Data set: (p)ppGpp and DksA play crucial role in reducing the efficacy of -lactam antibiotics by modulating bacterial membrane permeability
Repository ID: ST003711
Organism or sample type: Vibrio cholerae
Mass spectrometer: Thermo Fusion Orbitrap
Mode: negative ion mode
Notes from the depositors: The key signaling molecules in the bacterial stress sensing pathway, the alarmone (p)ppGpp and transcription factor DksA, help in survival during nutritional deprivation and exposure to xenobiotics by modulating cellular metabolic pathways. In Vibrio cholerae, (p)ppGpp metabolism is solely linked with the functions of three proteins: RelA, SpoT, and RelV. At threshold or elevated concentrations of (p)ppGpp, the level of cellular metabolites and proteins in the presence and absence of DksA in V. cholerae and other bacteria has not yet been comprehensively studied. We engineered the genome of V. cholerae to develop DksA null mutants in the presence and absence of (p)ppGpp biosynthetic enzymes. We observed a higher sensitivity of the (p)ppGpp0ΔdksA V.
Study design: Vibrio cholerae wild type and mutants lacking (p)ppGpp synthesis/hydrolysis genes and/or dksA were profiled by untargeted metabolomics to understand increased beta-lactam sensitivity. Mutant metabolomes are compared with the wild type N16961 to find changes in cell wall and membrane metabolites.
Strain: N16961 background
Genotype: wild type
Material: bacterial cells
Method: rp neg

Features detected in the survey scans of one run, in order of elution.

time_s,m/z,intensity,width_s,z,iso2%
460,208.937,1.0e4,138,-,-
460,588.825,6.0e3,35,-,-
460,201.889,5.0e3,16,-,-
460,276.924,4.5e3,32,-,-
460,566.904,4.2e3,7,-,-
460,644.851,4.1e3,11,-,-
460,480.886,3.9e3,27,-,-
462,479.869,8.5e3,152,-,-
462,340.900,7.1e3,96,-,-
462,469.840,5.3e3,106,-,-
462,576.864,5.3e3,48,-,-
462,660.824,3.9e3,28,-,-
462,201.906,3.8e3,19,-,-
464,369.019,4.8e3,25,-,-
464,275.016,4.2e3,19,-,-
464,308.982,3.5e3,19,-,-
465,182.989,3.3e4,60,-,-
465,228.994,1.7e4,30,-,-
465,358.199,1.5e4,7,-,-
465,233.002,1.1e4,18,-,-
465,280.938,8.1e3,73,-,-
465,172.958,6.9e3,74,-,-
465,264.992,6.8e3,30,-,-
465,219.952,5.2e3,28,-,-
465,150.999,4.9e3,48,-,-
465,408.887,4.3e3,37,-,-
465,145.942,3.9e3,28,-,-
465,666.842,3.7e3,16,-,-
465,346.997,3.6e3,9,-,-
467,219.031,1.8e4,11,-,-
467,91.014,1.7e4,18,-,-
467,172.830,1.3e4,177,-,-
467,245.984,6.5e3,58,-,-
467,386.859,5.7e3,57,-,-
467,172.832,5.3e3,241,-,-
467,181.977,4.5e3,19,-,-
467,315.878,4.4e3,35,-,-
467,438.874,3.6e3,12,-,-
469,138.020,3.3e4,9,-,-
469,170.833,2.1e4,236,-,-
469,168.836,1.4e4,160,-,-
469,188.998,1.1e4,92,-,-
469,199.043,9.7e3,7,-,-
469,260.005,7.0e3,60,-,-
469,126.979,5.7e3,28,-,-
469,508.876,5.4e3,43,-,-
469,254.939,5.2e3,37,-,-
469,521.855,4.8e3,18,-,-
469,197.852,4.6e3,55,-,-
469,237.036,4.1e3,11,-,-
471,372.214,2.1e4,11,-,-
471,157.087,8.8e3,108,-,-
471,279.867,4.3e3,19,-,-
471,195.855,4.1e3,12,-,-
471,305.007,4.1e3,12,-,-
471,204.925,3.9e3,30,-,-
472,196.984,1.2e4,50,-,-
472,285.001,1.1e4,53,-,-
472,452.850,7.7e3,99,-,-
472,342.240,7.5e3,12,-,-
472,76.988,5.7e3,85,-,-
472,277.991,4.7e3,19,-,-
474,254.990,1.2e4,80,-,-
474,91.235,8.7e3,27,-,-
474,90.773,8.3e3,71,-,-
474,174.829,7.0e3,32,-,-
474,199.098,6.6e3,27,-,-
476,199.000,1.8e4,27,-,-
476,148.970,1.6e4,248,-,-
476,145.051,1.3e4,83,-,-
476,214.995,1.0e4,27,-,-
476,127.076,8.2e3,16,-,-
476,261.000,6.3e3,30,-,-
476,453.868,5.1e3,55,-,-
478,154.974,3.2e4,151,-,-
478,304.914,8.6e3,140,-,-
478,370.887,7.6e3,99,-,-
478,267.010,5.7e3,60,-,-
478,302.899,5.5e3,168,-,-
479,269.103,2.3e4,12,-,-
479,168.030,1.0e4,12,-,-
479,242.990,8.5e3,53,-,-
479,592.837,6.5e3,97,-,-
479,191.932,6.5e3,62,-,-
479,336.013,6.4e3,19,-,-
479,333.865,3.4e3,23,-,-
481,211.000,2.7e4,67,-,-
481,223.020,1.9e4,44,-,-
481,316.875,1.3e4,207,-,-
481,90.994,1.3e4,19,-,-
481,147.963,1.1e4,135,-,-
481,204.957,1.0e4,96,-,-
481,146.987,5.5e3,14,-,-
481,163.929,4.4e3,18,-,-
481,200.920,3.8e3,11,-,-
483,154.933,5.9e3,105,-,-
483,372.994,5.8e3,25,-,-
483,444.891,5.5e3,16,-,-
483,412.899,5.1e3,92,-,-
485,152.997,1.9e4,12,-,-
485,216.993,1.8e4,14,-,-
485,292.006,1.4e4,59,-,-
485,289.012,1.1e4,53,-,-
485,173.003,1.1e4,44,-,-
485,185.082,8.7e3,64,-,-
485,169.008,6.0e3,23,-,-
485,400.910,6.0e3,76,-,-
485,101.934,4.9e3,32,-,-
487,507.186,3.3e4,7,-,-
487,548.200,2.7e4,7,-,-
487,286.996,2.2e4,59,-,-
487,153.056,1.4e4,7,-,-
487,90.995,1.3e4,21,-,-
487,269.006,1.0e4,83,-,-
487,162.999,9.8e3,133,-,-
487,331.022,9.0e3,59,-,-
487,575.101,8.9e3,7,-,-
487,237.036,8.6e3,35,-,-
487,367.907,5.9e3,82,-,-
487,118.992,5.8e3,87,-,-
487,260.980,5.4e3,16,-,-
487,317.952,5.3e3,117,-,-
488,261.135,3.1e4,11,-,-
488,183.005,1.9e4,7,-,-
488,221.004,1.2e4,64,-,-
488,317.007,1.2e4,69,-,-
488,154.992,7.9e3,55,-,-
488,181.917,7.8e3,73,-,-
488,299.016,7.5e3,59,-,-
488,103.976,6.9e3,18,-,-
488,233.004,6.5e3,35,-,-
488,492.899,5.1e3,20,-,-
488,644.851,5.0e3,20,-,-
488,290.971,4.2e3,32,-,-
490,294.982,2.0e4,9,-,-
490,90.994,1.5e4,18,-,-
490,207.005,1.3e4,92,-,-
490,350.929,1.1e4,110,-,-
490,142.992,6.3e3,53,-,-
490,361.969,6.2e3,12,-,-
490,589.842,4.5e3,27,-,-
492,297.134,1.8e4,12,-,-
492,193.009,8.8e3,66,-,-
492,224.979,8.3e3,35,-,-
492,303.027,6.5e3,41,-,-
494,381.019,1.6e4,60,-,-
494,462.879,1.6e4,240,-,-
494,275.016,7.3e3,30,-,-
494,248.979,6.6e3,14,-,-
494,236.999,6.2e3,67,-,-
494,193.051,5.8e3,14,-,-
495,90.993,2.0e4,9,-,-
495,112.999,1.5e4,108,-,-
495,257.005,1.1e4,48,-,-
495,292.011,9.5e3,53,-,-
495,229.010,7.7e3,32,-,-
495,212.998,6.6e3,44,-,-
495,320.982,6.3e3,30,-,-
495,364.878,5.8e3,51,-,-
497,302.991,1.1e4,59,-,-
497,248.999,8.4e3,30,-,-
497,159.007,8.2e3,87,-,-
497,283.021,6.2e3,51,-,-
499,291.986,9.6e3,25,-,-
499,213.016,9.1e3,44,-,-
499,239.011,7.2e3,30,-,-
499,453.868,6.5e3,25,-,-
499,543.213,6.2e3,28,-,-
499,427.041,5.6e3,9,-,-
499,595.860,5.5e3,11,-,-
501,309.997,3.0e4,25,-,-
501,283.001,1.9e4,39,-,-
501,232.915,1.5e4,146,-,-
501,170.987,1.3e4,53,-,-
501,282.978,1.1e4,16,-,-
501,219.005,7.9e3,46,-,-
501,440.889,6.5e3,28,-,-
503,164.927,2.8e4,264,-,-
503,204.989,2.2e4,28,-,-
503,255.026,1.7e4,85,-,-
503,310.002,1.5e4,32,-,-
503,205.009,1.4e4,67,-,-
503,224.999,9.1e3,50,-,-
503,422.991,8.5e3,34,-,-
503,277.009,8.0e3,28,-,-
504,304.987,3.5e4,53,-,-
504,206.989,3.2e4,18,-,-
504,268.985,3.1e4,34,-,-
504,171.103,2.7e4,9,-,-
504,208.984,2.4e4,25,-,-
504,349.013,1.5e4,74,-,-
504,277.995,1.2e4,41,-,-
504,530.866,1.2e4,165,-,-
504,261.017,1.1e4,43,-,-
504,321.997,7.7e3,27,-,-
504,576.864,5.9e3,28,-,-
506,354.003,1.1e4,25,-,-
506,456.862,8.0e3,124,-,-
506,508.877,6.7e3,32,-,-
506,432.995,5.9e3,18,-,-
506,381.868,5.4e3,11,-,-
506,127.001,5.1e3,12,-,-
506,174.829,5.1e3,12,-,-
508,301.012,1.5e4,75,-,-
508,272.981,1.3e4,39,-,-
508,379.931,1.1e4,99,-,-
508,91.012,1.0e4,30,-,-
508,605.888,8.5e3,66,-,-
508,524.849,8.1e3,119,-,-
508,262.995,7.2e3,7,-,-
508,288.937,6.9e3,89,-,-
508,465.002,6.6e3,12,-,-
508,372.994,4.8e3,14,-,-
510,319.003,2.8e4,69,-,-
510,334.998,1.6e4,64,-,-
510,444.891,8.0e3,25,-,-
510,325.988,7.8e3,41,-,-
511,250.995,2.6e4,73,-,-
511,413.026,1.3e4,64,-,-
511,360.239,1.1e4,11,-,-
511,346.997,1.1e4,48,-,-
511,379.004,1.1e4,44,-,-
511,337.013,1.1e4,34,-,-
511,650.869,9.2e3,60,-,-
511,257.919,8.2e3,62,-,-
511,269.042,6.7e3,14,-,-
511,313.881,6.6e3,59,-,-
511,155.010,6.5e3,136,-,-
513,190.994,2.2e4,34,-,-
513,333.018,2.2e4,57,-,-
513,174.002,1.9e4,142,-,-
513,365.024,1.9e4,62,-,-
513,227.011,1.8e4,44,-,-
513,384.862,1.7e4,183,-,-
513,186.999,1.4e4,30,-,-
513,459.884,1.3e4,75,-,-
513,385.880,9.8e3,37,-,-
513,315.028,9.6e3,51,-,-
513,418.916,9.6e3,82,-,-
513,178.949,8.7e3,138,-,-
513,401.852,7.5e3,74,-,-
513,340.900,6.1e3,11,-,-
515,242.986,3.4e4,30,-,-
515,260.997,3.4e4,30,-,-
515,286.976,2.7e4,21,-,-
515,274.996,2.2e4,41,-,-
515,447.130,2.0e4,5,-,-
515,257.002,2.0e4,44,-,-
515,327.992,1.1e4,37,-,-
515,527.872,1.0e4,43,-,-
517,383.015,3.3e4,55,-,-
517,300.992,3.2e4,25,-,-
517,236.996,2.0e4,50,-,-
517,146.961,1.9e4,57,-,-
517,321.018,1.7e4,46,-,-
517,351.045,1.7e4,43,-,-
517,582.881,1.7e4,105,-,-
517,174.999,1.7e4,18,-,-
517,243.006,1.6e4,66,-,-
517,271.018,1.3e4,52,-,-
517,371.993,1.2e4,25,-,-
517,452.850,9.6e3,21,-,-
517,386.009,9.6e3,25,-,-
517,324.012,9.0e3,46,-,-
517,281.006,8.5e3,41,-,-
518,152.035,1.6e4,7,-,-
518,233.004,1.6e4,43,-,-
518,287.033,1.4e4,67,-,-
518,363.009,1.4e4,52,-,-
518,253.011,1.3e4,69,-,-
518,195.005,1.3e4,28,-,-
518,163.040,1.2e4,9,-,-
518,342.008,1.2e4,44,-,-
518,396.994,1.1e4,53,-,-
518,309.014,1.0e4,28,-,-
518,166.924,9.8e3,177,-,-
518,345.018,9.4e3,50,-,-
518,363.029,9.0e3,48,-,-
518,364.988,7.6e3,25,-,-
520,278.991,2.6e4,11,-,-
520,271.001,2.5e4,78,-,-
520,269.002,2.2e4,57,-,-
520,352.988,1.4e4,32,-,-
520,504.865,1.1e4,73,-,-
520,369.019,1.1e4,41,-,-
520,347.034,9.0e3,50,-,-
520,284.925,8.5e3,51,-,-
520,598.854,8.3e3,121,-,-
520,274.976,6.9e3,9,-,-
522,263.012,2.0e4,18,-,-
522,316.987,1.9e4,55,-,-
522,335.034,1.0e4,44,-,-
522,599.871,9.4e3,67,-,-
522,452.982,6.5e3,20,-,-
524,121.944,2.9e4,138,-,-
524,294.999,2.6e4,23,-,-
524,324.993,2.6e4,50,-,-
524,252.991,2.5e4,55,-,-
524,325.013,1.9e4,25,-,-
524,463.896,1.2e4,122,-,-
524,228.903,1.1e4,76,-,-
524,301.048,1.0e4,37,-,-
524,329.023,9.8e3,53,-,-
524,484.988,7.2e3,16,-,-
526,369.036,3.4e4,48,-,-
526,339.009,3.3e4,46,-,-
526,202.994,1.9e4,32,-,-
526,285.017,1.4e4,50,-,-
526,284.981,1.0e4,69,-,-
526,234.984,9.0e3,11,-,-
526,459.011,7.8e3,18,-,-
527,259.934,2.6e4,213,-,-
527,319.039,2.1e4,60,-,-
527,218.989,2.0e4,44,-,-
527,300.969,1.7e4,11,-,-
527,342.002,1.5e4,23,-,-
527,312.991,1.4e4,32,-,-
527,251.011,1.2e4,50,-,-
529,292.987,3.2e4,30,-,-
529,342.984,2.2e4,32,-,-
529,395.909,1.9e4,151,-,-
529,224.979,1.6e4,11,-,-
529,215.922,1.4e4,67,-,-
529,537.901,1.3e4,110,-,-
529,378.984,1.1e4,16,-,-
529,200.998,1.0e4,62,-,-
529,99.926,8.0e3,106,-,-
531,446.906,3.1e4,128,-,-
531,323.909,2.2e4,114,-,-
531,267.006,2.0e4,57,-,-
531,353.025,1.8e4,53,-,-
531,235.000,1.5e4,62,-,-
531,298.996,1.4e4,53,-,-
531,396.891,1.0e4,62,-,-
531,289.028,9.7e3,25,-,-
531,311.944,9.2e3,99,-,-
531,214.994,8.6e3,41,-,-
533,197.963,3.0e4,232,-,-
533,514.893,2.5e4,114,-,-
533,442.894,2.3e4,101,-,-
533,327.005,2.2e4,27,-,-
533,469.913,2.0e4,121,-,-
533,223.097,2.0e4,9,-,-
533,331.003,2.0e4,53,-,-
533,327.921,1.8e4,142,-,-
533,317.023,1.6e4,53,-,-
533,255.922,1.6e4,84,-,-
533,175.969,1.3e4,204,-,-
533,355.004,1.3e4,7,-,-
533,269.022,1.2e4,43,-,-
533,297.017,1.2e4,55,-,-
533,446.991,1.2e4,11,-,-
533,275.012,1.0e4,27,-,-
533,371.035,8.7e3,16,-,-
533,491.017,7.8e3,9,-,-
533,377.024,7.8e3,34,-,-
534,322.977,3.0e4,25,-,-
534,343.019,2.9e4,32,-,-
534,367.020,2.8e4,59,-,-
534,401.042,2.3e4,48,-,-
534,255.006,1.8e4,39,-,-
534,148.950,1.1e4,137,-,-
534,197.003,1.0e4,11,-,-
534,229.009,1.0e4,18,-,-
534,325.029,9.7e3,20,-,-
536,371.015,2.6e4,53,-,-
536,300.902,1.7e4,126,-,-
536,397.031,1.5e4,48,-,-
536,402.985,1.5e4,59,-,-
536,487.004,1.1e4,28,-,-
536,352.912,1.0e4,64,-,-
536,249.964,8.9e3,76,-,-
538,274.992,3.1e4,32,-,-
538,303.007,3.0e4,68,-,-
538,401.926,2.9e4,119,-,-
538,463.161,2.7e4,30,-,-
538,415.021,2.5e4,57,-,-
538,348.993,2.2e4,62,-,-
538,166.051,2.2e4,9,-,-
538,394.976,2.1e4,11,-,-
538,94.995,1.8e4,53,-,-
538,389.025,1.6e4,25,-,-
538,325.907,1.1e4,66,-,-
540,286.992,2.7e4,37,-,-
540,520.910,2.7e4,107,-,-
540,447.027,2.5e4,45,-,-
540,254.986,2.1e4,36,-,-
540,318.998,1.9e4,37,-,-
540,220.984,1.8e4,37,-,-
540,270.981,1.7e4,32,-,-
540,296.890,1.5e4,71,-,-
540,429.037,1.5e4,41,-,-
540,359.993,1.4e4,11,-,-
540,445.032,1.2e4,60,-,-
540,456.018,1.1e4,20,-,-
540,94.925,1.1e4,52,-,-
540,277.011,1.1e4,44,-,-
542,287.012,3.2e4,45,-,-
542,344.996,3.1e4,32,-,-
542,307.019,3.0e4,28,-,-
